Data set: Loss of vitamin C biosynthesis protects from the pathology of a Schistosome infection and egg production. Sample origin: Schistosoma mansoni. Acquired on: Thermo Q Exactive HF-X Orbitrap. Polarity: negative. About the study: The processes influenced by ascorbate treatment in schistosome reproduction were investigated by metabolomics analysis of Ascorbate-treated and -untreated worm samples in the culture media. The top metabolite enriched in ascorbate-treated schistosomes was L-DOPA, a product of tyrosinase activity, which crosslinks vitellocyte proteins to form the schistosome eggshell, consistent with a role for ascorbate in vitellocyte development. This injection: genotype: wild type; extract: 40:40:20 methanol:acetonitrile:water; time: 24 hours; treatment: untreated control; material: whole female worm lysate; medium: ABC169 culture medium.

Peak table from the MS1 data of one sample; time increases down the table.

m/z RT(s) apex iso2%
191.004 657 3.4e5 -
191.037 657 2.7e5 -
308.978 657 1.4e5 -
213.150 657 1.4e5 -
191.716 657 1.4e5 -
252.147 657 1.3e5 -
332.961 657 1.2e5 -
190.327 657 1.2e5 -
273.010 658 8.1e5 -
136.040 658 5.7e5 -
174.992 658 2.5e5 -
225.388 658 2.2e5 -
132.982 658 1.8e5 -
273.023 658 1.4e5 -
103.040 658 1.3e5 -
275.008 658 1.2e5 -
87.009 659 1.8e6 4
201.025 659 7.8e5 -
217.016 659 3.2e5 -
281.480 659 2.8e5 -
290.968 659 2.5e5 -
165.023 659 2.2e5 -
306.961 659 2.0e5 -
240.970 659 1.3e5 -
192.073 659 1.2e5 -
203.023 659 1.1e5 -
101.024 660 1.5e6 -
85.029 660 9.4e5 -
481.977 660 9.2e5 -
168.999 660 6.9e5 -
147.030 660 5.6e5 -
217.003 660 5.6e5 -
213.002 660 4.5e5 -
131.085 660 3.0e5 -
405.028 660 2.8e5 -
310.966 660 2.1e5 -
402.010 660 1.9e5 -
232.988 660 1.7e5 -
503.959 660 1.5e5 -
216.020 660 1.3e5 -
